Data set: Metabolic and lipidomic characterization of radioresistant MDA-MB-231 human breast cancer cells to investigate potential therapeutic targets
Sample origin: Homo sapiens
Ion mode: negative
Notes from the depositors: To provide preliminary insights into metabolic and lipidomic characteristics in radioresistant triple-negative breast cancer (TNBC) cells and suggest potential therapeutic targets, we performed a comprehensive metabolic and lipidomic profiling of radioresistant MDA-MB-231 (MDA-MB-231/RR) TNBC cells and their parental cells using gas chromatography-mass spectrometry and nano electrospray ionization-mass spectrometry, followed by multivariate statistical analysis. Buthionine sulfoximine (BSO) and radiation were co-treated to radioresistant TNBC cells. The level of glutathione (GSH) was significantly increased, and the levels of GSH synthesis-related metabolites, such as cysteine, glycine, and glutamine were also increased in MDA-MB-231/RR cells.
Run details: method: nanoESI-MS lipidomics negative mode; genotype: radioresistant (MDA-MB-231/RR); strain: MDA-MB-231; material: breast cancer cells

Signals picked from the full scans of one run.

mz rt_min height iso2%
589.2 0.20 3.0e3 -
613.9 0.20 5.9e3 -
762.3 0.20 3.3e3 -
1066.7 0.20 5.2e3 -
552.1 0.20 4.7e3 -
863.6 0.20 4.6e3 -
1060.5 0.20 4.3e3 -
597.5 0.20 4.3e3 -
578.8 0.20 3.8e3 -
861.6 0.20 3.1e3 -
631.2 0.20 3.0e3 -
648.2 0.20 3.0e3 -
612.0 0.20 6.9e3 -
590.1 0.20 5.8e3 -
834.2 0.20 5.0e3 -
611.7 0.20 7.3e3 -
534.7 0.20 6.6e3 -
1062.5 0.20 4.1e3 -
605.1 0.20 3.9e3 -
1042.6 0.20 3.3e3 -
1113.4 0.20 3.1e3 -
719.6 0.21 4.8e3 -
630.4 0.21 3.6e3 -
844.4 0.21 3.4e3 -
742.8 0.21 3.0e3 -
598.9 0.21 3.0e3 -
831.2 0.21 2.9e3 -
1095.9 0.21 2.9e3 -
590.1 0.21 5.5e3 -
783.7 0.21 4.2e3 -
641.4 0.21 3.6e3 -
774.5 0.21 3.5e3 -
1069.1 0.21 3.1e3 -
560.5 0.21 5.9e3 -
508.9 0.21 4.8e3 -
766.5 0.21 4.7e3 -
630.9 0.21 4.7e3 -
805.8 0.21 4.4e3 -
642.0 0.21 4.3e3 -
639.2 0.21 3.4e3 -
1062.7 0.21 3.2e3 -
638.2 0.21 3.1e3 -
596.6 0.21 6.1e3 -
591.1 0.21 3.8e3 -
640.5 0.21 3.3e3 -
1041.3 0.21 3.2e3 -
1060.0 0.21 3.0e3 -
722.8 0.21 3.0e3 -
595.1 0.22 7.0e3 -
758.1 0.22 5.7e3 -
1067.1 0.22 5.0e3 -
640.0 0.22 4.3e3 -
776.7 0.22 3.8e3 -
1070.1 0.22 3.4e3 -
1012.6 0.22 3.3e3 -
838.6 0.22 3.0e3 -
1064.8 0.22 3.3e3 -
1089.6 0.22 3.2e3 -
1086.4 0.22 3.1e3 -
539.2 0.22 6.5e3 -
784.4 0.22 4.9e3 -
747.2 0.22 4.7e3 -
806.0 0.22 4.0e3 -
833.6 0.22 4.0e3 -
792.4 0.22 3.3e3 -
816.3 0.22 3.2e3 -
831.5 0.22 4.3e3 -
1055.3 0.22 4.3e3 -
600.3 0.22 3.6e3 -
1057.5 0.22 3.6e3 -
791.5 0.22 3.5e3 -
764.5 0.22 3.0e3 -
760.6 0.22 7.2e3 -
748.6 0.22 6.3e3 -
863.6 0.22 4.9e3 -
567.5 0.22 4.6e3 -
577.2 0.22 3.9e3 -
1014.5 0.22 3.9e3 -
625.7 0.22 3.5e3 -
861.7 0.22 3.1e3 -
578.1 0.23 7.5e3 -
615.5 0.23 5.9e3 -
582.0 0.23 5.9e3 -
759.2 0.23 5.4e3 -
559.7 0.23 4.8e3 -
569.2 0.23 4.0e3 -
887.9 0.23 3.9e3 -
804.6 0.23 3.6e3 -
745.6 0.23 3.3e3 -
1069.4 0.23 3.1e3 -
557.2 0.23 4.0e3 -
791.2 0.23 3.1e3 -
865.3 0.23 3.0e3 -
804.2 0.23 3.0e3 -
1085.7 0.23 3.0e3 -
611.3 0.23 7.5e3 -
592.1 0.23 7.5e3 -
616.2 0.23 7.5e3 -
615.0 0.23 4.4e3 -
1068.0 0.23 3.9e3 -
750.8 0.23 3.5e3 -
1060.3 0.23 3.2e3 -
633.8 0.23 4.2e3 -
636.0 0.23 3.3e3 -
608.1 0.23 6.9e3 -
580.2 0.23 5.4e3 -
1064.4 0.23 4.8e3 -
624.9 0.23 3.6e3 -
1087.3 0.23 2.9e3 -
761.1 0.24 6.0e3 -
784.9 0.24 5.6e3 -
632.9 0.24 4.8e3 -
784.2 0.24 4.8e3 -
511.0 0.24 4.7e3 -
597.7 0.24 4.6e3 -
759.2 0.24 4.4e3 -
745.7 0.24 3.6e3 -
581.2 0.24 3.6e3 -
1058.8 0.24 3.0e3 -
590.0 0.24 5.4e3 -
550.2 0.24 4.9e3 -
552.2 0.24 4.5e3 -
593.0 0.24 3.7e3 -
656.2 0.24 3.6e3 -
634.9 0.24 3.1e3 -
628.5 0.24 3.1e3 -
1044.7 0.24 3.0e3 -
818.4 0.24 5.2e3 -
833.4 0.24 3.9e3 -
1042.7 0.24 3.6e3 -
509.4 0.24 3.3e3 -
655.9 0.24 3.1e3 -
1061.8 0.24 3.0e3 -
808.5 0.24 6.6e3 -
886.6 0.24 4.9e3 -
616.9 0.24 4.2e3 -
641.3 0.24 3.6e3 -
807.4 0.25 7.4e3 -
576.0 0.25 5.2e3 -
558.2 0.25 4.9e3 -
888.9 0.25 2.9e3 -
1041.1 0.25 4.2e3 -
631.1 0.25 3.7e3 -
766.6 0.25 3.2e3 -
579.3 0.25 4.4e3 -
552.1 0.25 4.4e3 -
1039.0 0.25 3.7e3 -
719.2 0.25 3.6e3 -
533.0 0.25 2.9e3 -
561.3 0.25 6.2e3 -
806.7 0.25 4.9e3 -
556.5 0.25 4.2e3 -
748.6 0.25 6.1e3 -
750.6 0.25 4.7e3 -
578.9 0.25 4.5e3 -
1069.3 0.25 3.8e3 -
762.3 0.25 3.3e3 -
861.6 0.25 3.3e3 -
746.5 0.25 3.1e3 -
582.8 0.26 7.2e3 -
606.6 0.26 5.9e3 -
757.8 0.26 4.3e3 -
576.3 0.26 4.1e3 -
598.2 0.26 4.0e3 -
600.5 0.26 3.6e3 -
642.1 0.26 3.3e3 -
836.9 0.26 3.0e3 -
887.6 0.26 6.7e3 -
632.1 0.26 4.6e3 -
618.0 0.26 4.3e3 -
1062.4 0.26 3.7e3 -
624.3 0.26 3.5e3 -
1088.5 0.26 3.4e3 -
1039.2 0.26 3.0e3 -
601.2 0.26 2.9e3 -
615.7 0.26 6.1e3 -
560.0 0.26 5.2e3 -
550.1 0.26 4.6e3 -
749.6 0.26 4.2e3 -
864.8 0.26 3.0e3 -
643.1 0.26 2.9e3 -
789.3 0.26 7.1e3 -
809.4 0.26 4.8e3 -
835.6 0.26 4.5e3 -
1040.5 0.26 4.4e3 -
624.2 0.26 3.7e3 -
624.4 0.26 3.4e3 -
557.1 0.26 4.8e3 -
1014.3 0.26 3.3e3 -
693.5 0.26 3.1e3 -
535.6 0.27 6.1e3 -
560.2 0.27 4.6e3 -
722.5 0.27 3.4e3 -
1040.8 0.27 3.4e3 -
609.8 0.27 6.2e3 -
806.9 0.27 5.1e3 -
863.6 0.27 5.0e3 -
534.2 0.27 4.9e3 -
511.5 0.27 3.4e3 -
593.5 0.27 6.1e3 -
790.0 0.27 3.5e3 -
718.5 0.27 6.0e3 -
592.1 0.27 5.7e3 -
721.5 0.27 3.7e3 -
628.2 0.27 3.0e3 -
582.9 0.28 7.5e3 -
558.7 0.28 7.5e3 -
611.3 0.28 6.8e3 -
719.6 0.28 4.6e3 -
606.5 0.28 6.3e3 -
630.6 0.28 3.8e3 -
560.9 0.28 7.4e3 -
538.1 0.28 6.4e3 -
1067.3 0.28 5.2e3 -
509.1 0.28 4.8e3 -
809.4 0.28 4.3e3 -
509.4 0.28 4.8e3 -
614.4 0.28 4.1e3 -
556.3 0.28 4.0e3 -
1094.3 0.28 3.4e3 -
1039.5 0.28 2.9e3 -
568.2 0.29 6.3e3 -
818.4 0.29 5.9e3 -
600.2 0.29 3.7e3 -
844.5 0.29 3.0e3 -
607.1 0.29 6.6e3 -
578.4 0.29 6.4e3 -
605.1 0.29 4.4e3 -
615.2 0.29 4.3e3 -
577.3 0.29 3.6e3 -
810.4 0.29 3.5e3 -
833.0 0.29 3.2e3 -
637.1 0.29 2.9e3 -
598.2 0.29 4.3e3 -
1041.7 0.29 3.9e3 -
549.1 0.29 3.2e3 -
693.7 0.29 2.9e3 -
747.5 0.29 7.4e3 -
608.0 0.29 7.1e3 -
567.1 0.29 6.6e3 -
595.0 0.29 5.9e3 -
749.7 0.29 3.4e3 -
1057.2 0.29 3.3e3 -
581.2 0.29 3.3e3 -
1068.6 0.29 3.2e3 -
533.9 0.29 3.1e3 -
509.0 0.29 6.3e3 -
611.8 0.29 5.4e3 -
617.1 0.29 4.4e3 -
820.5 0.29 2.9e3 -
721.7 0.30 4.2e3 -
549.0 0.30 3.1e3 -
594.7 0.30 6.5e3 -
589.9 0.30 5.2e3 -
718.6 0.30 5.2e3 -
790.2 0.30 4.7e3 -
551.1 0.30 4.2e3 -
750.5 0.30 3.8e3 -
552.4 0.30 3.7e3 -
864.6 0.30 3.6e3 -
831.4 0.30 3.2e3 -
773.6 0.30 3.1e3 -
539.3 0.30 6.3e3 -
616.2 0.30 5.7e3 -
534.4 0.30 4.4e3 -
567.7 0.30 4.1e3 -
760.7 0.30 5.6e3 -
576.0 0.30 5.0e3 -
588.8 0.30 4.0e3 -
511.3 0.30 3.9e3 -
581.8 0.30 3.6e3 -
642.1 0.30 3.0e3 -
596.4 0.31 6.0e3 -
556.8 0.31 5.7e3 -
561.2 0.31 7.0e3 -
580.3 0.31 5.5e3 -
590.5 0.31 5.3e3 -
557.1 0.31 4.8e3 -
576.5 0.31 4.4e3 -
1040.8 0.31 3.6e3 -
784.0 0.31 5.3e3 -
626.3 0.31 3.8e3 -
806.2 0.31 3.5e3 -
569.2 0.31 3.3e3 -
566.4 0.31 7.1e3 -
590.7 0.31 3.3e3 -
1088.5 0.31 3.3e3 -
593.4 0.31 6.3e3 -
558.4 0.31 6.3e3 -
789.7 0.31 4.5e3 -
809.2 0.31 3.8e3 -
777.5 0.31 3.0e3 -
538.1 0.32 5.8e3 -
550.1 0.32 5.5e3 -
758.2 0.32 5.0e3 -
539.5 0.32 4.3e3 -
810.3 0.32 3.8e3 -
861.6 0.32 3.4e3 -
637.7 0.32 3.0e3 -
607.4 0.32 6.3e3 -
1043.6 0.32 3.0e3 -
607.6 0.32 5.0e3 -
552.1 0.32 4.7e3 -
632.5 0.32 4.1e3 -
719.7 0.32 3.9e3 -
598.2 0.32 3.8e3 -
819.4 0.32 3.4e3 -
1086.5 0.32 3.0e3 -
1040.4 0.32 4.1e3 -
535.6 0.32 6.8e3 -
599.7 0.32 3.6e3 -
600.5 0.32 3.1e3 -
750.5 0.32 3.0e3 -
783.6 0.33 3.4e3 -
816.5 0.33 3.3e3 -
1090.5 0.33 2.9e3 -
509.4 0.33 4.4e3 -
836.6 0.33 3.1e3 -
748.6 0.33 6.6e3 -
561.7 0.33 6.9e3 -
1062.6 0.33 3.5e3 -
551.0 0.33 3.5e3 -
607.9 0.33 6.9e3 -
576.1 0.33 4.8e3 -
766.5 0.33 3.2e3 -
1038.9 0.33 3.1e3 -
582.5 0.34 7.2e3 -
609.9 0.34 7.2e3 -
537.8 0.34 4.0e3 -
632.9 0.34 3.9e3 -
1040.5 0.34 3.8e3 -
819.4 0.34 3.8e3 -
580.2 0.34 6.1e3 -
718.6 0.34 5.9e3 -
806.7 0.34 5.3e3 -
886.3 0.34 3.5e3 -
618.1 0.34 3.5e3 -
606.9 0.34 7.0e3 -
557.1 0.34 6.0e3 -
592.0 0.34 5.5e3 -
835.5 0.34 4.1e3 -
818.7 0.34 3.5e3 -
1062.2 0.34 3.3e3 -
599.3 0.34 3.1e3 -
558.1 0.35 4.9e3 -
886.9 0.35 3.7e3 -
642.1 0.35 3.0e3 -
693.5 0.35 3.0e3 -
553.0 0.35 2.9e3 -
1039.5 0.35 2.9e3 -
864.6 0.35 2.9e3 -
632.1 0.35 4.3e3 -
595.6 0.35 5.3e3 -
1014.8 0.35 3.9e3 -
831.4 0.35 3.4e3 -
1063.2 0.35 3.3e3 -
832.0 0.35 3.0e3 -
597.5 0.35 4.8e3 -
593.3 0.35 4.7e3 -
593.2 0.35 3.9e3 -
624.1 0.35 3.7e3 -
832.4 0.35 3.5e3 -
1038.6 0.35 3.4e3 -
783.3 0.35 3.3e3 -
608.2 0.35 7.5e3 -
863.6 0.35 4.0e3 -
540.0 0.35 3.7e3 -
597.9 0.35 3.4e3 -
641.5 0.35 3.3e3 -
1087.4 0.35 3.2e3 -
747.2 0.35 3.0e3 -
559.2 0.36 6.1e3 -
818.4 0.36 5.2e3 -
759.3 0.36 4.4e3 -
721.5 0.36 3.1e3 -
552.0 0.36 3.1e3 -
615.2 0.36 5.1e3 -
550.2 0.36 4.1e3 -
599.7 0.36 3.5e3 -
1030.7 0.36 2.9e3 -
566.8 0.36 7.1e3 -
640.0 0.36 4.4e3 -
590.6 0.36 3.2e3 -
748.6 0.36 5.5e3 -
631.4 0.36 3.4e3 -
804.6 0.36 3.3e3 -
759.7 0.36 7.2e3 -
611.8 0.36 6.2e3 -
616.3 0.36 6.1e3 -
578.6 0.36 4.0e3 -
807.3 0.37 6.9e3 -
583.4 0.37 6.9e3 -
719.6 0.37 4.5e3 -
552.2 0.37 4.5e3 -
758.0 0.37 4.2e3 -
1066.6 0.37 4.0e3 -
833.1 0.37 3.0e3 -
659.1 0.37 3.0e3 -
1038.1 0.37 2.9e3 -
612.2 0.37 7.4e3 -
